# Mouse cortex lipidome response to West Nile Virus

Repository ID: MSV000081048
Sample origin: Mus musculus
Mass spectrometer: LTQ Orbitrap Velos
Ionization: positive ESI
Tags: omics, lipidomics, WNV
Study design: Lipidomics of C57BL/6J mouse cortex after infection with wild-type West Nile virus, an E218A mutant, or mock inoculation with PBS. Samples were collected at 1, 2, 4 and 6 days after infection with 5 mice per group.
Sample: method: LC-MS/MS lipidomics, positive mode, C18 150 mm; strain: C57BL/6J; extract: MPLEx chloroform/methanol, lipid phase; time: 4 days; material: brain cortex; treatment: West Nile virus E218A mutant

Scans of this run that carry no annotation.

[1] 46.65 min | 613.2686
#MZ | intensity
595.4921 | 377
557.3992 | 200
555.3910 | 219
487.1944 | 193
338.7996 | 53
336.4055 | 115
327.2999 | 1000
269.1888 | 229
205.0099 | 161
181.0146 | 396

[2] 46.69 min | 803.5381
#MZ | intensity
801.4363 | 33
785.5468 | 1000
771.7095 | 71
762.0289 | 35
760.5320 | 168
759.6122 | 126
745.6771 | 116
744.6132 | 149
739.5117 | 43
727.5419 | 32
723.3756 | 58
705.7889 | 53
681.9418 | 63
662.5460 | 62
649.5170 | 87
647.4731 | 74
618.4214 | 40
590.6369 | 42
563.2648 | 62
562.1935 | 91
534.4622 | 54
521.2743 | 36
492.3021 | 49
437.1816 | 32
431.3379 | 60
419.2999 | 363
418.2682 | 315
402.2301 | 48
390.0874 | 37
386.3513 | 183
385.4158 | 161
342.1510 | 36
338.3068 | 62
313.2705 | 64
183.9538 | 188
170.9875 | 36

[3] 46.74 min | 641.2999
#MZ | intensity
629.2547 | 399
624.3000 | 309
622.5872 | 140
606.4132 | 129
605.5388 | 273
597.3219 | 341
596.5570 | 289
595.5200 | 465
583.5527 | 1000
581.2457 | 170
551.6047 | 120
515.3311 | 252
512.4714 | 271
503.1164 | 117
419.1128 | 156
411.3348 | 183
376.2424 | 179
347.3041 | 277
278.0235 | 120
267.1809 | 197
151.0011 | 162

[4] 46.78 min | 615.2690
#MZ | intensity
598.1285 | 1000
596.6552 | 41
570.3362 | 31
342.0229 | 100
341.0464 | 36
339.9657 | 54
241.2675 | 81
240.1311 | 81
239.2802 | 238

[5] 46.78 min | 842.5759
#MZ | intensity
760.2743 | 31
625.5147 | 188
590.4456 | 33
538.2448 | 34
537.2634 | 52
514.2446 | 45
510.2118 | 47
509.2066 | 71
508.8236 | 32
364.3419 | 29
342.3816 | 28
339.2885 | 182
227.7827 | 27
227.1971 | 46
216.9854 | 49
205.7833 | 29
203.1756 | 33
200.8721 | 33
199.9793 | 49
198.9737 | 1000
184.0729 | 409
122.0826 | 39
119.0849 | 35
98.8518 | 31

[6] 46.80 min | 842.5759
#MZ | intensity
824.6536 | 299
815.0216 | 82
806.4878 | 88
784.7158 | 121
783.5177 | 1000
781.8314 | 135
768.5062 | 323
762.9786 | 105
755.9728 | 212
745.8096 | 140
744.6512 | 218
725.3158 | 56
718.6772 | 92
693.5276 | 178
688.5405 | 270
686.7604 | 147
677.5564 | 143
658.7787 | 96
633.7260 | 89
625.5404 | 958
561.2819 | 112
560.3680 | 416
559.3082 | 220
555.2308 | 68
537.4802 | 266
515.9392 | 141
514.2789 | 158
510.3542 | 120
502.2917 | 76
493.4475 | 136
464.4238 | 101
454.0917 | 99
437.5306 | 199
429.1062 | 126
270.2608 | 88
198.9004 | 768

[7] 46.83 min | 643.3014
#MZ | intensity
626.8362 | 257
625.6577 | 1000
611.5091 | 82
608.4507 | 237
591.5195 | 121
587.3560 | 117
569.6926 | 278
555.3864 | 106
549.5270 | 160
473.7721 | 217
463.4584 | 204
427.2947 | 72
364.0143 | 178
361.2904 | 34
311.1169 | 217
219.1405 | 68
163.1543 | 86
153.0424 | 104

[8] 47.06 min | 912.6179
#MZ | intensity
895.2748 | 110
894.3923 | 99
876.4089 | 91
854.6808 | 297
853.5726 | 405
852.6254 | 64
827.6239 | 298
821.4259 | 56
814.7498 | 69
781.6533 | 129
775.4919 | 82
771.5316 | 114
769.7319 | 78
764.4124 | 83
736.5806 | 64
729.6136 | 224
727.5952 | 1000
726.6085 | 376
725.7054 | 66
704.4734 | 84
699.7410 | 60
672.0202 | 88
652.5151 | 114
648.4675 | 88
630.2899 | 54
592.5592 | 58
583.3453 | 58
577.6223 | 381
520.3916 | 86
411.2161 | 82
407.3632 | 105
344.3607 | 56
297.3365 | 64
262.1168 | 70
255.1915 | 132
233.0526 | 54

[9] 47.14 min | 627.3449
#MZ | intensity
591.6447 | 56
584.3873 | 36
553.6508 | 104
489.4568 | 37
487.4612 | 31
437.7187 | 67
394.3949 | 52
391.3242 | 50
345.3528 | 191
344.2957 | 82
343.2197 | 74
342.3749 | 396
341.3298 | 729
340.3222 | 1000
339.2594 | 874
326.2709 | 24
325.3260 | 45
285.1949 | 29
270.2368 | 42
269.1099 | 56
268.2819 | 57
267.3209 | 29
265.2331 | 35
261.2852 | 64
226.1861 | 74
225.1996 | 45
211.2110 | 25
204.0693 | 41
203.0914 | 75
189.0547 | 55
184.1298 | 42
171.0212 | 24
163.0179 | 45
161.1232 | 34
149.1512 | 81
146.0575 | 27

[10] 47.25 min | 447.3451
#MZ | intensity
307.1181 | 179
289.0681 | 1000
148.9395 | 105
141.0787 | 501
99.1306 | 72
85.1090 | 78

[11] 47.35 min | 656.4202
#MZ | intensity
611.3634 | 133
555.3010 | 654
499.2381 | 1000
443.1758 | 53

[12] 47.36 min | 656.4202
#MZ | intensity
611.4601 | 1000
544.3342 | 39
497.3025 | 63
453.3555 | 170
313.9510 | 27
195.1249 | 35

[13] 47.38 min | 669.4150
#MZ | intensity
652.3918 | 1000
638.4183 | 303
637.1143 | 297
596.1400 | 596
507.3040 | 368
482.3206 | 91
389.2785 | 236
369.3641 | 435

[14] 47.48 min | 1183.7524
#MZ | intensity
1170.0823 | 483
1166.8390 | 154
1165.8737 | 1000
1152.1110 | 448
1133.6671 | 371
1124.6780 | 375
1103.8704 | 166
983.9282 | 61
982.8260 | 297
969.7262 | 294
956.6427 | 388
926.9058 | 74
917.8052 | 186
874.6364 | 166
864.8109 | 144
830.5913 | 214
823.8336 | 102
756.4269 | 211
658.3641 | 276
625.4783 | 222
601.4673 | 181
584.2050 | 136
574.7262 | 130
570.4674 | 295
559.2056 | 139
556.4468 | 188
550.6464 | 62
533.2024 | 183
466.2954 | 183
465.1691 | 113
434.1312 | 145
264.8910 | 229

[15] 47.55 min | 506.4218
#MZ | intensity
499.1176 | 45
489.5126 | 142
471.4398 | 25
463.0306 | 27
462.3794 | 1000
461.4534 | 164
435.4754 | 56
433.4252 | 27
366.3401 | 22
253.1775 | 35
225.0577 | 36

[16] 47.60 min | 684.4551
#MZ | intensity
668.4257 | 78
667.5486 | 108
661.3819 | 92
651.3936 | 49
650.4991 | 48
629.4058 | 23
625.3326 | 25
612.4235 | 71
611.5041 | 108
610.3453 | 55
600.5295 | 99
596.4711 | 66
587.3665 | 126
560.8050 | 52
504.7330 | 36
445.1979 | 58
430.1807 | 1000
429.2184 | 504
386.8290 | 81
373.1646 | 87
363.3224 | 116
356.0172 | 263
355.0394 | 129
350.2802 | 78
342.1779 | 141
341.0527 | 134
295.0344 | 54
284.2872 | 42
236.2847 | 41
168.1146 | 26

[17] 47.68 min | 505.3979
#MZ | intensity
487.4469 | 1000
473.3970 | 146
469.3836 | 121
449.4517 | 163
445.4803 | 107
417.3619 | 169
405.2762 | 88
403.7109 | 115
393.4163 | 195
283.0434 | 133
282.0948 | 206
281.1951 | 113
222.2641 | 83
151.0900 | 61
149.1813 | 30
136.1775 | 112

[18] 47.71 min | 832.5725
#MZ | intensity
789.6094 | 62
745.5507 | 157
734.6555 | 67
691.5056 | 25
647.5231 | 236
625.5956 | 91
570.3244 | 21
207.9416 | 45
186.0378 | 92
185.0166 | 221
183.9810 | 1000

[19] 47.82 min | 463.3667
#MZ | intensity
446.3279 | 175
445.3094 | 1000
435.7433 | 45
427.3176 | 98
418.3698 | 133
405.2465 | 65
403.3051 | 64
391.2935 | 112
365.4478 | 47
351.2284 | 213
333.2553 | 182
323.2363 | 239
322.2261 | 167
309.1303 | 123
308.2327 | 64
305.1588 | 592
304.0835 | 378
303.0722 | 99
295.1015 | 179
291.2151 | 309
290.1847 | 499
289.2471 | 106
197.0543 | 55
169.0420 | 51
157.1934 | 65
156.1310 | 165
155.0484 | 131
150.1220 | 50
148.9608 | 87
143.1139 | 84
142.1194 | 198
141.0257 | 320
100.1181 | 61
99.0961 | 154
85.8939 | 52
85.0571 | 75

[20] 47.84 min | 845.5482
#MZ | intensity
836.8467 | 346
827.8245 | 241
813.6782 | 90
758.4492 | 149
747.6647 | 655
716.9274 | 108
713.8157 | 56
677.5966 | 124
673.6096 | 192
660.5137 | 1000
627.4323 | 84
589.0785 | 77
585.4952 | 121
549.2687 | 422
548.1810 | 338
540.0511 | 91
532.4407 | 59
522.2441 | 51
506.4855 | 88
505.4816 | 298
488.3306 | 86
449.4364 | 142
405.4238 | 154
403.1185 | 62
345.1642 | 34
207.9326 | 298

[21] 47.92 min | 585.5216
#MZ | intensity
568.5623 | 137
567.4685 | 291
566.5612 | 51
540.5578 | 75
521.5772 | 36
395.4761 | 41
353.3510 | 168
345.3516 | 50
343.3403 | 82
311.2568 | 35
299.3260 | 149
287.2701 | 241
281.2672 | 251
271.1997 | 156
269.2138 | 1000
263.3030 | 97
259.2269 | 48
227.2104 | 66
225.2332 | 126
215.1944 | 104
213.1963 | 63
203.0875 | 327
199.1972 | 48
187.1672 | 40
185.1483 | 129
175.2008 | 44
173.1057 | 72
171.1203 | 117
161.1197 | 59
159.1512 | 58
157.0654 | 103
145.1009 | 35
143.0885 | 43
133.1205 | 37
131.0836 | 110
129.1327 | 42

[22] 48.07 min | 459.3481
#MZ | intensity
443.3384 | 244
442.3069 | 1000
377.3596 | 59
376.2715 | 572
320.3405 | 40
256.2872 | 37
254.2827 | 60
206.0327 | 195
170.0792 | 90

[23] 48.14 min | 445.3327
#MZ | intensity
429.2650 | 192
428.3059 | 1000
427.4025 | 30
363.2730 | 47
362.3718 | 415
306.3650 | 44
206.0326 | 158
170.1051 | 92

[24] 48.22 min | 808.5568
#MZ | intensity
790.4640 | 432
765.6080 | 197
752.4985 | 368
749.7369 | 120
721.6152 | 292
700.6682 | 163
688.5328 | 147
664.4192 | 48
654.5182 | 116
629.5886 | 115
623.4323 | 120
586.4944 | 65
554.3179 | 182
553.4194 | 65
537.7839 | 191
503.2848 | 197
494.5916 | 213
482.3664 | 1000
412.1568 | 313
388.2374 | 99
374.2512 | 194
271.2564 | 247
207.9982 | 86
207.1756 | 238
186.0250 | 212
184.0328 | 67

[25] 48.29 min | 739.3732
#MZ | intensity
722.9935 | 24
722.2957 | 1000
694.3615 | 23
676.7194 | 28
603.6692 | 41
598.5779 | 40
365.4241 | 57

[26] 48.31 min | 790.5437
#MZ | intensity
772.5580 | 337
758.5068 | 40
747.6571 | 75
713.6742 | 65
711.9268 | 48
710.5566 | 647
692.5704 | 78
682.5924 | 69
650.9625 | 74
649.5386 | 1000
636.7383 | 37
628.6545 | 220
623.5542 | 100
612.8931 | 65
611.1696 | 50
571.4849 | 22
548.8485 | 244
530.5867 | 62
524.0626 | 22
515.7131 | 42
506.5141 | 50
503.4603 | 67
489.7412 | 34
461.2722 | 24
406.3505 | 52
309.1718 | 67
294.2938 | 24
292.1210 | 36
262.0887 | 26
241.1216 | 51
210.8426 | 30
183.9881 | 114

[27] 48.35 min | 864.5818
#MZ | intensity
852.6492 | 23
846.7029 | 278
821.6371 | 22
819.6500 | 51
806.4873 | 307
805.2134 | 62
801.5934 | 27
786.3699 | 51
785.3903 | 53
784.5529 | 1000
779.6340 | 34
766.5989 | 46
763.5229 | 139
725.4760 | 33
681.5902 | 56
679.6558 | 51
664.2120 | 32
627.3704 | 39
625.5082 | 34
624.4196 | 119
615.3907 | 32
613.4575 | 31
609.7884 | 24
608.1069 | 38
607.4600 | 323
598.3784 | 49
554.4189 | 127
496.4538 | 31
480.4663 | 50
452.1908 | 26
321.2625 | 51
258.0591 | 264
256.1475 | 47
241.1516 | 26
239.9972 | 91
184.0445 | 513

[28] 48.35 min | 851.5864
#MZ | intensity
772.5618 | 62
732.5712 | 178
588.5320 | 32
324.2904 | 42
279.2677 | 102
185.0767 | 25
184.0725 | 229
131.0858 | 32
121.1008 | 49
107.0846 | 22
102.0546 | 1000
97.0646 | 32
95.0858 | 30
93.0700 | 35

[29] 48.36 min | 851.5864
#MZ | intensity
851.5920 | 181
833.5310 | 45
806.4586 | 295
772.6548 | 34
732.6613 | 132
666.6717 | 48
607.4918 | 1000
566.2855 | 308
496.3195 | 48
465.0278 | 21
385.2111 | 151
324.2462 | 342
311.1736 | 32

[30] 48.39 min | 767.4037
#MZ | intensity
749.9965 | 71
749.3400 | 85
707.7095 | 47
699.4257 | 36
643.7180 | 89
626.5067 | 1000
625.5836 | 168
584.1921 | 79
487.5699 | 66
477.3614 | 43
342.4212 | 94
341.3677 | 96
268.1866 | 85
267.1104 | 57
188.1066 | 98

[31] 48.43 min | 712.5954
#MZ | intensity
712.5981 | 27
550.5460 | 43
549.5408 | 32
534.5492 | 48
533.5467 | 29
532.5365 | 46
531.5296 | 24
520.5356 | 20
285.2978 | 22
284.2853 | 24
283.2817 | 104
282.2785 | 100
266.2743 | 250
265.2712 | 1000
264.2679 | 997
254.2747 | 25
253.2712 | 94
252.2677 | 118

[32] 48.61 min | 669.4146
#MZ | intensity
642.6471 | 185
557.3696 | 504
507.4214 | 296
385.6854 | 1000
339.3738 | 273
270.2034 | 176

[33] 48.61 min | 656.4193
#MZ | intensity
611.3640 | 166
555.3013 | 716
499.2383 | 1000
443.1764 | 45

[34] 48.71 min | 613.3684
#MZ | intensity
557.3077 | 255
556.3051 | 58
501.2453 | 1000
500.2425 | 483
499.2397 | 51
445.1826 | 98
444.1801 | 88

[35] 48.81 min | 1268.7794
#MZ | intensity
1250.7378 | 1000
1240.8601 | 50
1190.6088 | 247
1182.6313 | 138
1148.7085 | 80
1115.7367 | 59
1002.8848 | 172
956.7892 | 210
859.4092 | 210
793.4186 | 78
692.3942 | 151
661.2587 | 115
645.5304 | 242
619.4191 | 133

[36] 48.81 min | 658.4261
#MZ | intensity
613.3694 | 100
557.3072 | 565
556.3043 | 184
501.2449 | 1000
500.2421 | 628
499.2370 | 105
445.1825 | 56
444.1790 | 58

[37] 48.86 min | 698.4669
#MZ | intensity
682.4947 | 58
681.6381 | 238
680.9423 | 205
663.7269 | 79
653.4840 | 1000
652.2820 | 100
645.6017 | 49
640.4838 | 62
635.8110 | 150
634.8959 | 74
617.7156 | 48
611.4908 | 732
600.7233 | 99
593.7843 | 40
590.6408 | 93
570.5851 | 113
569.5613 | 27
545.4880 | 125
507.5420 | 132
503.2769 | 56
497.2960 | 105
495.5483 | 52
471.1855 | 31
470.5197 | 113
469.3373 | 152
451.7362 | 34
449.4328 | 32
441.2909 | 24
386.1684 | 26
383.3936 | 59
379.0284 | 90
350.2214 | 58
257.2023 | 91
243.1995 | 75

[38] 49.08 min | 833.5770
#MZ | intensity
833.5695 | 1000
790.4072 | 287
741.0524 | 172
735.4615 | 58
652.5199 | 91
651.5341 | 178
648.6369 | 168
622.4963 | 57
609.4647 | 57
550.2531 | 207
549.1472 | 343
443.3960 | 93
407.4701 | 48
341.3900 | 174
285.0124 | 77
184.9890 | 57
184.0369 | 93

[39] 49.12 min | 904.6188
#MZ | intensity
886.5453 | 123
876.6349 | 23
862.0426 | 76
848.4774 | 41
846.6501 | 1000
845.9070 | 98
832.7260 | 76
828.0562 | 74
806.3490 | 31
726.4850 | 38
702.5835 | 107
652.7319 | 58
637.2799 | 70
564.5142 | 21
554.3761 | 31
520.3148 | 81
427.4178 | 70
283.3190 | 55

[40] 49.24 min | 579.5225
#MZ | intensity
562.4526 | 90
522.5480 | 52
506.7520 | 102
505.3757 | 129
504.5662 | 237
451.2791 | 41
323.2666 | 129
322.2600 | 417
321.3559 | 141
297.0622 | 83
286.3087 | 29
267.1324 | 280
266.2582 | 1000
265.2633 | 453
249.1641 | 113
248.1922 | 72
247.0738 | 40
240.2743 | 123
239.1883 | 277
195.1682 | 65
192.1666 | 53
187.9852 | 29
181.1050 | 43
177.1218 | 68
151.1052 | 426
139.0798 | 33
138.1033 | 197
137.0441 | 55
136.0653 | 34
135.0716 | 69
133.0999 | 42
123.1152 | 65
